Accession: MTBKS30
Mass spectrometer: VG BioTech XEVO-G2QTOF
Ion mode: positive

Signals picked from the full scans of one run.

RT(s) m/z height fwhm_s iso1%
386 522.195 1.5e2 2 -
386 142.121 1.3e2 1 -
387 188.959 1.4e2 2 -
387 594.248 2.4e2 3 -
387 595.264 2.0e2 1 -
387 672.295 1.9e2 3 -
387 527.187 1.5e2 1 -
387 634.303 1.2e2 2 -
387 102.033 1.2e2 6 -
387 674.225 1.9e2 3 -
387 139.987 1.3e2 3 -
387 515.234 1.2e2 3 -
388 246.154 3.6e2 5 -
389 536.231 3.6e2 4 35
389 547.199 2.4e2 3 -
389 186.981 1.3e2 3 -
389 419.268 1.6e2 3 -
389 374.149 1.2e2 4 -
390 541.192 3.0e2 5 -
390 542.214 2.0e2 3 -
390 559.214 2.0e2 3 -
390 408.306 1.5e2 3 -
390 517.232 1.2e2 5 -
390 541.212 3.3e2 5 -
390 199.172 1.0e2 4 -
391 246.149 3.7e2 4 -
391 110.018 2.0e2 4 -
391 530.205 1.7e2 1 -
391 158.004 1.2e2 11 -
391 127.037 1.6e2 1 -
391 509.176 1.6e2 2 -
391 397.348 1.0e2 1 -
391 90.505 2.3e2 5 -
391 530.167 1.5e2 2 -
391 620.315 1.4e2 3 -
391 449.097 1.2e2 5 -
391 91.504 1.1e2 4 -
392 185.155 1.2e2 2 -
392 523.200 1.2e2 3 -
392 579.197 1.2e2 4 -
392 188.959 1.0e2 5 -
392 169.978 2.3e2 3 -
392 171.993 1.7e2 1 -
392 190.959 1.7e2 7 -
392 130.051 1.7e2 2 -
392 619.316 1.5e2 2 -
392 139.112 1.3e2 4 -
394 111.524 1.4e2 2 -
394 141.984 1.3e2 8 -
394 110.019 2.3e2 2 -
394 188.955 1.9e2 4 -
394 111.520 1.5e2 4 -
394 153.124 1.3e2 3 -
394 160.097 1.3e2 11 -
394 89.503 1.0e2 5 -
394 153.129 2.1e2 5 -
394 223.989 1.4e2 2 -
394 565.201 2.0e2 1 -
394 163.039 2.4e2 5 -
394 148.058 2.3e2 2 -
394 147.933 1.4e2 4 -
394 158.000 1.4e2 4 -
394 225.150 1.0e2 3 -
395 707.368 1.9e2 1 -
395 90.510 1.9e2 3 -
395 154.991 1.4e2 1 -
395 182.987 1.3e2 3 -
395 130.048 1.3e2 9 -
395 184.986 2.9e2 15 -
396 110.022 1.8e2 2 -
396 618.316 1.4e2 6 -
396 295.590 1.4e2 5 -
396 186.953 1.2e2 6 -
397 556.257 3.7e2 6 -
397 303.585 2.2e2 7 -
397 186.961 1.9e2 5 -
397 1054.407 1.8e2 7 -
397 304.572 1.8e2 4 -
397 556.270 1.5e2 4 -
397 527.122 1.2e2 5 -
397 325.089 3.9e2 5 -
397 556.250 2.9e2 7 -
397 551.159 2.0e2 8 -
397 450.193 1.3e2 6 -
397 326.088 1.3e2 5 -
398 475.173 3.7e2 4 -
398 332.585 2.4e2 4 -
398 536.231 1.9e2 7 -
398 538.673 1.5e2 4 -
398 316.615 1.3e2 6 -
399 332.089 3.6e2 6 -
399 324.100 2.2e2 7 63
400 311.571 1.1e2 7 -
402 192.139 1.4e2 3 -
402 223.988 1.3e2 5 -
402 186.979 1.3e2 3 -
402 171.142 1.3e2 3 -
402 110.019 3.8e2 6 -
402 130.966 2.5e2 4 -
402 188.956 1.3e2 5 -
402 199.987 1.2e2 13 -
402 199.168 1.0e2 5 -
403 355.094 1.4e2 3 -
403 102.034 1.2e2 9 -
403 182.981 1.1e2 4 -
403 158.002 1.0e2 4 -
403 128.951 1.3e2 4 -
403 529.208 2.3e2 1 -
403 355.100 1.4e2 7 -
403 295.231 1.4e2 2 -
403 496.210 2.0e2 2 -
403 147.928 1.4e2 3 -
403 91.504 1.3e2 8 -
403 349.175 1.2e2 2 -
404 171.150 2.0e2 3 -
404 579.166 1.4e2 3 -
404 90.507 2.5e2 4 -
404 504.215 1.3e2 2 -
404 293.219 1.2e2 2 -
404 154.990 1.6e2 1 -
405 547.196 2.4e2 2 -
405 102.035 1.4e2 2 -
405 449.100 1.5e2 7 -
405 503.198 1.1e2 2 -
405 185.152 1.1e2 3 -
405 530.235 1.8e2 2 -
405 547.208 1.6e2 2 -
405 513.208 1.6e2 3 -
405 128.950 2.7e2 2 -
405 195.992 1.1e2 1 -
406 541.230 3.4e2 3 -
406 558.239 3.0e2 2 -
406 184.982 2.5e2 1 -
406 496.209 1.8e2 2 -
406 147.933 1.1e2 4 -
406 528.198 3.0e2 1 -
406 579.177 2.8e2 3 -
406 111.521 2.6e2 5 -
406 586.266 1.2e2 5 -
406 163.037 1.6e2 1 -
406 112.518 1.4e2 3 -
407 176.094 1.6e2 2 -
407 516.266 1.5e2 4 -
407 586.278 1.5e2 2 -
407 537.180 1.2e2 3 -
407 147.927 1.1e2 1 -
407 509.177 4.1e2 3 -
407 528.190 2.5e2 1 -
407 130.968 2.2e2 2 -
407 580.170 1.6e2 2 -
408 184.986 2.7e2 2 -
408 190.956 2.0e2 2 -
408 113.017 1.9e2 1 -
408 544.285 1.8e2 3 -
408 142.123 3.3e2 2 -
408 171.148 1.4e2 1 -
408 523.210 1.3e2 2 -
408 511.186 1.0e2 3 -
408 544.304 1.0e2 3 -
408 139.985 1.6e2 2 -
408 154.989 1.3e2 1 -
408 481.235 1.8e2 2 -
408 169.978 1.6e2 2 -
408 482.223 1.4e2 4 -
408 158.004 1.3e2 3 -
408 645.408 1.1e2 2 -
408 441.303 2.0e2 2 -
408 89.506 1.4e2 1 -
408 171.137 1.3e2 4 -
409 439.251 1.2e2 5 -
409 223.993 1.2e2 6 -
409 185.150 1.3e2 1 -
409 169.982 1.2e2 6 -
410 186.985 1.5e2 2 -
410 109.100 1.1e2 7 -
410 184.986 2.4e2 4 -
410 403.235 2.1e2 3 -
410 90.509 1.3e2 4 -
410 102.035 1.8e2 3 -
410 188.955 1.6e2 4 -
410 163.033 1.3e2 5 -
410 491.173 1.1e2 5 -
410 182.987 1.1e2 5 -
412 393.234 2.5e2 4 40
412 153.129 2.4e2 3 -
412 501.188 2.4e2 3 41
412 449.110 2.3e2 8 -
412 608.175 1.1e2 6 -
412 614.254 1.7e2 4 -
413 211.170 1.7e2 3 -
413 566.209 3.0e2 1 -
414 566.221 3.5e2 2 -
414 504.294 2.2e2 2 -
414 632.274 1.9e2 1 -
414 110.018 1.5e2 2 -
414 181.124 1.3e2 2 -
414 668.219 1.2e2 2 -
414 176.092 1.1e2 2 -
414 469.250 1.3e2 4 -
414 532.325 1.2e2 3 -
414 421.231 3.2e2 3 -
414 163.037 2.9e2 3 -
414 675.327 2.1e2 2 -
414 668.230 1.8e2 2 -
414 199.132 1.6e2 3 -
414 158.006 1.6e2 3 -
414 130.048 1.3e2 1 -
414 169.974 2.6e2 3 -
414 654.333 1.6e2 1 -
414 154.991 1.6e2 4 -
414 669.229 1.3e2 1 -
415 672.334 3.2e2 3 -
415 163.043 2.4e2 2 -
415 653.331 2.3e2 3 -
415 102.035 1.7e2 4 -
415 327.231 1.7e2 3 -
415 647.296 1.6e2 2 -
415 131.531 1.1e2 3 -
415 181.120 3.2e2 1 -
415 405.274 3.1e2 2 -
415 671.333 2.9e2 4 -
415 441.285 2.5e2 3 -
415 672.360 2.4e2 2 -
415 534.223 1.1e2 2 -
415 110.020 4.1e2 6 -
415 139.991 1.4e2 2 -
415 142.128 1.1e2 2 -
416 653.344 2.6e2 2 -
416 199.171 1.0e2 1 -
416 181.122 2.5e2 3 -
416 631.286 1.7e2 1 -
416 293.213 1.5e2 4 -
416 534.234 1.4e2 2 -
416 171.147 1.3e2 1 -
416 186.956 1.9e2 6 -
416 211.167 1.9e2 4 -
416 176.092 1.6e2 1 -
416 253.217 1.5e2 1 -
416 128.951 1.4e2 2 -
416 91.505 1.1e2 1 -
417 94.045 1.2e2 2 -
417 112.518 1.8e2 2 -
417 188.956 1.4e2 1 -
417 171.140 1.4e2 3 -
417 186.978 1.3e2 4 -
417 455.273 1.0e2 2 -
417 228.199 2.8e2 3 -
417 533.212 2.7e2 1 -
417 455.279 2.3e2 2 -
417 102.032 2.0e2 1 -
417 149.935 1.0e2 3 -
418 509.178 1.5e2 1 -
418 160.093 1.3e2 2 -
418 195.992 1.1e2 1 -
418 113.018 1.6e2 3 -
418 186.952 1.5e2 1 -
418 169.086 1.2e2 1 -
418 147.931 1.9e2 2 -
418 355.096 1.4e2 3 -
419 139.988 2.7e2 1 -
419 169.974 1.7e2 2 -
419 91.501 1.2e2 2 -
419 190.959 1.1e2 1 -
419 141.983 1.4e2 1 -
419 182.960 1.2e2 1 -
419 223.983 1.6e2 4 -
419 223.065 1.4e2 4 -
420 90.507 3.3e2 3 -
420 130.049 1.5e2 1 -
420 167.141 1.4e2 1 -
420 154.989 1.3e2 2 -
420 171.144 1.3e2 6 -
420 293.209 1.0e2 1 -
420 527.192 1.8e2 3 -
420 223.059 1.5e2 3 -
420 89.506 1.2e2 3 -
420 267.194 1.2e2 3 -
420 449.110 2.5e2 3 -
420 355.103 2.3e2 3 -
420 123.116 1.2e2 3 -
420 113.056 1.1e2 3 -
422 102.034 2.9e2 3 -
422 111.521 2.7e2 3 -
422 186.953 1.5e2 3 -
422 393.050 1.3e2 2 -
422 423.285 1.3e2 3 -
423 405.282 1.4e2 1 -
423 156.993 1.2e2 2 -
423 539.285 1.1e2 2 -
423 539.269 2.2e2 3 39
423 186.982 1.8e2 3 -
423 253.217 1.4e2 1 -
423 449.105 1.3e2 1 -
423 169.980 2.6e2 1 -
423 111.523 1.3e2 4 -
424 521.257 1.6e2 2 -
424 171.992 1.5e2 3 -
424 211.169 1.4e2 1 -
424 128.948 1.0e2 1 -
424 183.138 1.8e2 2 -
424 148.061 1.6e2 2 -
424 355.099 1.0e2 2 -
424 195.990 1.4e2 3 -
424 315.126 1.1e2 2 -
425 130.966 2.3e2 3 -
425 293.211 2.0e2 1 -
425 89.507 1.4e2 2 -
425 91.502 1.2e2 1 -
425 182.963 1.2e2 3 -
425 214.090 2.8e2 2 -
425 156.991 1.6e2 2 -
425 158.028 1.3e2 1 -
426 110.020 3.0e2 2 -
426 197.156 1.1e2 1 -
426 186.981 2.0e2 2 -
426 130.054 1.3e2 2 -
426 199.170 1.5e2 4 -
426 85.075 1.1e2 1 -
426 214.092 1.6e2 2 -
426 186.985 1.6e2 2 -
426 151.032 1.0e2 3 -
427 167.142 2.1e2 2 -
427 293.210 1.2e2 1 -
427 549.210 1.1e2 3 -
427 251.199 1.0e2 2 -
427 163.038 3.3e2 6 -
427 102.034 1.9e2 2 -
427 147.931 1.9e2 3 -
427 182.985 1.8e2 2 -
427 113.061 2.4e2 2 -
427 184.984 3.9e2 9 -
427 449.109 2.1e2 4 -
428 265.109 1.6e2 2 -
428 158.000 1.2e2 4 -
428 253.214 1.0e2 2 -
428 281.079 1.4e2 3 -
428 156.986 1.1e2 1 -
428 185.154 2.3e2 2 -
428 541.207 1.6e2 1 -
428 112.520 1.4e2 3 -
429 227.167 1.5e2 3 -
429 156.962 1.0e2 2 -
429 142.122 3.1e2 7 -
429 113.019 1.9e2 2 -
429 163.043 1.6e2 2 -
429 295.225 1.2e2 2 -
429 186.958 1.5e2 3 -
429 186.980 2.1e2 1 -
429 184.985 3.8e2 5 -
429 112.516 2.0e2 1 -
429 171.994 1.6e2 2 -
430 529.190 2.4e2 4 -
430 255.158 1.9e2 2 -
430 90.503 2.0e2 1 -
430 199.170 2.0e2 6 -
430 113.016 1.8e2 3 -
430 529.200 1.7e2 5 -
430 251.201 1.2e2 4 -
430 182.961 1.1e2 4 -
430 590.217 1.1e2 4 -
431 529.177 2.7e2 3 -
431 130.968 1.8e2 4 -
431 195.997 1.3e2 3 -
431 185.155 2.2e2 3 -
431 183.137 1.2e2 3 -
431 165.981 1.0e2 6 -
432 90.506 3.2e2 6 -
432 139.986 2.0e2 5 -
432 94.045 1.2e2 4 -
433 112.518 2.2e2 3 -
433 223.987 1.3e2 6 -
433 141.960 1.2e2 3 -
433 128.951 1.2e2 4 -
433 149.130 1.1e2 3 -
433 589.210 2.0e2 1 -
433 171.149 1.3e2 4 -
434 188.959 1.5e2 3 -
434 112.521 1.2e2 6 -
434 91.503 1.8e2 1 -
434 190.953 1.0e2 4 -
434 110.020 3.2e2 5 -
434 293.216 1.5e2 1 -
434 147.932 1.3e2 4 -
434 530.315 1.0e2 3 -
434 141.983 1.4e2 1 -
434 156.989 1.0e2 3 -
435 449.119 1.0e2 2 -
435 142.122 3.0e2 3 -
435 527.197 1.7e2 2 -
435 113.016 1.6e2 2 -
435 188.961 1.4e2 2 -
435 149.930 1.1e2 2 -
436 167.142 1.4e2 6 -
436 91.507 1.1e2 2 -
436 343.306 1.1e2 2 -
436 343.296 1.5e2 3 -
436 184.983 2.6e2 3 -
436 169.976 2.1e2 7 -
436 102.032 1.3e2 2 -
436 186.983 1.2e2 1 -
